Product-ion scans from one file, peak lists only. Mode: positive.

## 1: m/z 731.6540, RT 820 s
148.8812 (8)
208.2565 (9)
219.0379 (8)
493.3063 (9)
546.6179 (9)
572.4009 (10)
731.6548 (100)

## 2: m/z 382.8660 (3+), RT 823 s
142.9481 (10)
164.9302 (65)
244.8969 (5)
262.9073 (16)
266.8784 (41)
284.8890 (100)
346.8437 (3)
364.8562 (6)
382.8640 (2)

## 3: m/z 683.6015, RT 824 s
55.0183 (14)
57.0865 (5)
63.0153 (6)
89.0057 (10)
98.8933 (5)
115.0215 (13)
143.0162 (100)
161.0274 (9)
215.7729 (7)
279.0901 (6)
530.5842 (6)
637.3677 (6)
641.7068 (7)

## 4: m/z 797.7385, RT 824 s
59.0495 (30)
60.9081 (21)
66.9696 (20)
497.4482 (31)
498.4489 (34)
523.4611 (32)
524.4713 (100)
525.4802 (46)
526.4832 (31)
550.4907 (31)
551.4940 (97)
552.4995 (28)
580.5283 (29)
677.0975 (27)

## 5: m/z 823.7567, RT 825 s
81.0701 (13)
190.9121 (11)
238.2262 (16)
375.0619 (12)
522.4590 (15)
523.4645 (60)
524.4710 (26)
549.4811 (47)
550.4851 (68)
551.4961 (100)
552.4983 (30)
577.5109 (61)
578.5119 (20)
682.3074 (14)

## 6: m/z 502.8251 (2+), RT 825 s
72.3150 (1)
88.1123 (13)
92.0997 (1)
132.7029 (1)
133.6030 (1)
164.9303 (26)
266.8782 (15)
284.8890 (54)
288.8592 (2)
306.8721 (12)
334.9420 (1)
368.8274 (20)
382.8665 (3)
386.8373 (100)
404.8480 (73)
698.9847 (2)

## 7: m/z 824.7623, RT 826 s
74.0966 (41)
199.7965 (25)
543.4371 (45)
571.4657 (100)

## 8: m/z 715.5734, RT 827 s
55.0182 (34)
70.0316 (13)
120.9776 (100)
150.8402 (12)
174.9886 (26)
192.9987 (60)
269.3241 (17)
344.6730 (14)
697.0422 (19)

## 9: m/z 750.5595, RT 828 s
88.1122 (100)
93.8873 (3)
176.1493 (2)
354.9344 (2)

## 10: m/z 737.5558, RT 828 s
80.9183 (5)
162.0116 (5)
555.4151 (7)
611.0826 (7)
662.6688 (7)
737.5536 (100)

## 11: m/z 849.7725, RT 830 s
87.9288 (49)
113.0258 (55)
549.4796 (68)
577.5082 (93)
578.5103 (100)
638.0507 (59)
790.3496 (50)
809.4640 (55)

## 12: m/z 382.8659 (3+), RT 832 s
142.9481 (9)
164.9301 (63)
244.8957 (6)
262.9069 (19)
266.8784 (43)
284.8890 (100)
346.8447 (4)
364.8541 (5)
382.8646 (3)

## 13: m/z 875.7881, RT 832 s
77.1002 (84)
107.9178 (84)
263.9332 (82)
366.1224 (94)
727.8803 (85)
771.8127 (100)

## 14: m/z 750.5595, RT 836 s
52.7089 (2)
53.8007 (2)
59.5645 (2)
69.5084 (2)
70.8680 (2)
75.3108 (2)
77.5569 (2)
80.5935 (2)
84.4399 (2)
88.1122 (100)
88.4057 (2)
91.3741 (5)
101.5895 (2)
103.4546 (2)
141.0713 (2)
141.7520 (2)
207.5540 (2)
324.8133 (2)
519.6443 (3)

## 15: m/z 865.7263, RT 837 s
74.0962 (5)
305.1510 (5)
611.5016 (5)
643.1443 (5)
662.4784 (6)
865.7264 (100)

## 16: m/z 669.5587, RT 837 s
52.4439 (8)
75.4298 (11)
105.3613 (9)
114.7938 (10)
135.1885 (10)
190.6698 (10)
229.4444 (10)
301.2148 (49)
669.5496 (100)

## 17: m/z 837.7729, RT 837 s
58.9476 (73)
63.9650 (60)
209.0963 (87)
480.2501 (98)
480.3210 (100)
695.7722 (92)

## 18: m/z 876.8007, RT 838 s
66.0066 (61)
107.0037 (70)
119.0914 (80)
131.0466 (71)
364.1523 (77)
477.8723 (100)

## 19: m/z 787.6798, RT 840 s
245.0393 (17)
392.1501 (18)
476.0393 (17)
677.1844 (20)
787.6716 (100)

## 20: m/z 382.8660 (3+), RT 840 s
142.9482 (9)
164.9301 (64)
244.8965 (7)
262.9067 (18)
266.8784 (43)
284.8889 (100)
346.8438 (4)
364.8551 (5)
382.8661 (2)

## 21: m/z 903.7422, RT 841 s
129.1040 (4)
157.9344 (4)
370.7530 (5)
542.0872 (5)
800.1600 (6)
825.1277 (5)
898.8725 (5)
903.7419 (100)

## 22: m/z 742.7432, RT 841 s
59.0606 (4)
85.8863 (5)
85.9273 (4)
87.0246 (5)
90.0884 (5)
127.0713 (6)
207.9667 (7)
408.8194 (7)
448.8089 (5)
510.7701 (38)
528.7781 (100)
546.7905 (38)
547.0789 (5)

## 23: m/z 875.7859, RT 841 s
86.9783 (80)
162.9525 (72)
218.8069 (74)
270.7350 (84)
440.3270 (89)
788.3094 (100)

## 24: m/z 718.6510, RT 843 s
89.0623 (75)
149.9438 (88)
287.7722 (83)
611.7457 (100)

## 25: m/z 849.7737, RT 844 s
59.0606 (12)
86.0058 (11)
95.0330 (13)
138.8215 (15)
549.4813 (15)
550.4892 (100)
576.5042 (51)
578.5217 (28)
710.8032 (15)

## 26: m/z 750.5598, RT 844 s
88.0517 (2)
88.1122 (100)
308.1262 (2)
631.0085 (2)
632.9487 (2)

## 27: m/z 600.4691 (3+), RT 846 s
133.0860 (22)
152.9889 (2)
164.9301 (4)
175.0283 (2)
177.1118 (10)
192.8958 (2)
221.1381 (2)
265.1669 (2)
277.5580 (2)
284.8883 (13)
307.1147 (3)
309.1926 (3)
386.8368 (30)
404.8474 (100)
415.2547 (43)
600.4739 (6)
988.7516 (3)

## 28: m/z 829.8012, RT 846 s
59.0496 (2)
68.9078 (2)
95.0858 (2)
98.8590 (2)
109.1014 (3)
126.8845 (2)
225.2216 (3)
272.2948 (3)
523.4730 (40)
570.5486 (100)

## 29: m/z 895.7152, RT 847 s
88.1122 (100)
125.0435 (26)
143.1893 (29)
272.6981 (25)
473.7794 (28)
492.4871 (26)
895.7057 (37)

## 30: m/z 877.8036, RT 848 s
92.9636 (8)
95.0854 (10)
155.1100 (8)
266.2555 (10)
461.2211 (10)
576.5052 (49)
577.5100 (100)
578.5181 (67)
593.5807 (11)
604.5365 (11)
605.5396 (42)
606.5449 (38)

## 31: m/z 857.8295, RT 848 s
67.1010 (58)
292.3251 (85)
333.1577 (87)
367.7976 (71)
449.7396 (79)
520.7597 (94)
564.8306 (75)
638.6892 (100)
842.2443 (88)

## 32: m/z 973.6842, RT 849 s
142.9482 (100)
302.7072 (3)
620.0847 (3)
853.7268 (39)

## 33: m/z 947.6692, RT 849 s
88.1122 (18)
89.1154 (5)
126.1328 (3)
142.9483 (100)
329.1088 (3)
443.7648 (3)
560.6552 (3)
762.1874 (4)
827.7114 (31)

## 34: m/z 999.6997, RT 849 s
83.9897 (4)
96.0284 (4)
104.8849 (4)
124.9375 (6)
142.9483 (100)
181.2025 (4)
218.2496 (4)
359.0077 (4)
570.3953 (4)
879.7410 (54)

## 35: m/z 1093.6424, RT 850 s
92.0538 (4)
142.9477 (5)
145.8271 (5)
146.9193 (4)
164.9302 (99)
244.8963 (46)
262.9069 (100)
726.7971 (6)
853.7184 (21)

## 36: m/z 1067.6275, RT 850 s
109.9039 (5)
164.9303 (100)
244.8967 (31)
262.9073 (64)
296.2181 (5)
419.8820 (6)
566.7414 (5)
579.1799 (6)
736.5569 (5)
827.7049 (12)

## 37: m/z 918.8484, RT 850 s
88.1122 (100)

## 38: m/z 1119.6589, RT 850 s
159.9166 (6)
164.9303 (100)
218.8758 (6)
244.8968 (35)
262.9058 (63)
359.3126 (7)
365.3554 (6)
570.5414 (8)
696.3098 (7)
879.7292 (23)
1038.7482 (8)

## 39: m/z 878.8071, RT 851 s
74.0224 (3)
74.0965 (100)
80.0003 (4)
93.9133 (4)
95.0858 (5)
135.1166 (5)
147.9268 (4)
187.8940 (4)
250.9976 (4)
326.9464 (4)
361.4317 (4)
424.1064 (4)
424.9359 (4)
442.4713 (4)
575.5048 (17)
576.5102 (8)
577.5105 (29)
578.5121 (24)
579.5146 (18)
597.4847 (25)
603.5327 (8)
604.5370 (6)
605.5421 (7)
606.5479 (7)
607.5453 (8)
625.5110 (9)
822.9080 (4)

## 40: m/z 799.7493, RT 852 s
69.9197 (11)
90.9598 (12)
137.0568 (14)
162.9366 (13)
423.0067 (13)
524.4742 (55)
525.4832 (100)
526.4805 (81)
552.5012 (19)
553.5112 (51)
554.5114 (21)
596.6650 (14)

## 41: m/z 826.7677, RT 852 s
102.9716 (19)
545.4529 (41)
549.4869 (51)
552.4931 (43)
554.5096 (26)
571.4688 (100)
579.5197 (26)
694.0397 (26)

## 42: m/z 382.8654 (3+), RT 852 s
142.9481 (10)
164.9302 (70)
244.8963 (7)
262.9070 (18)
266.8497 (2)
266.8783 (42)
284.8890 (100)
346.8445 (3)
364.8550 (5)
382.8642 (1)

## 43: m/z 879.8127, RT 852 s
74.0965 (17)
81.0701 (4)
83.0856 (4)
95.0856 (5)
135.1170 (3)
265.2537 (4)
575.5037 (51)
597.4858 (100)
597.5774 (4)
603.5333 (21)
623.5032 (9)
625.5157 (34)

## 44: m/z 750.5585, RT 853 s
60.3996 (2)
85.7976 (2)
88.1121 (100)
103.0760 (2)
186.3373 (2)
278.2437 (2)

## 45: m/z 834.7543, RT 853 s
125.9522 (17)
131.8655 (17)
174.0583 (15)
213.1545 (17)
332.7394 (17)
535.4730 (26)
549.4863 (22)
563.5020 (34)
626.7225 (19)
834.7483 (100)

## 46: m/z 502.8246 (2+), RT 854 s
88.1121 (11)
91.3665 (5)
101.6652 (2)
102.9283 (2)
164.9299 (27)
182.5160 (2)
213.5650 (2)
230.7977 (2)
262.9057 (2)
266.8784 (22)
284.8891 (63)
284.9188 (4)
288.8601 (3)
306.8712 (15)
368.8259 (27)
382.8637 (3)
386.8369 (100)
404.8480 (79)

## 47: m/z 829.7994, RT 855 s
114.0587 (11)
498.8561 (13)
523.4736 (45)
545.7740 (13)
546.5683 (12)
551.4950 (14)
570.5487 (100)
573.4717 (15)
655.9832 (13)
771.4545 (14)

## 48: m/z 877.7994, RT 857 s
179.2148 (17)
576.5059 (23)
577.5068 (74)
578.5138 (100)
579.5246 (60)
580.5242 (58)
602.5161 (16)
603.5258 (25)
605.5411 (28)
606.5437 (22)
711.9261 (19)

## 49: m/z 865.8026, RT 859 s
102.1279 (95)
133.1521 (68)
229.9486 (63)
543.4808 (84)
565.5099 (100)

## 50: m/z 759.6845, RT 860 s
59.0495 (7)
88.1131 (4)
303.8045 (4)
360.1410 (5)
601.6742 (5)
759.6834 (100)

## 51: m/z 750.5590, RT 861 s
88.1122 (100)
102.1284 (3)
292.8529 (2)
324.3755 (2)
630.8245 (2)

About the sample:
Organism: Homo sapiens
MS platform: Thermo Q Exactive Orbitrap
Preparation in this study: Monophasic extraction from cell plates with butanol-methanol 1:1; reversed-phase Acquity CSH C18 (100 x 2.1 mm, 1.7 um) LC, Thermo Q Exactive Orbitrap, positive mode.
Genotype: wild type control
Extract: butanol-methanol 1:1
Material: prostate cancer cells
Strain: 22Rv1
This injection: condition: 22rv1_CTL
Title: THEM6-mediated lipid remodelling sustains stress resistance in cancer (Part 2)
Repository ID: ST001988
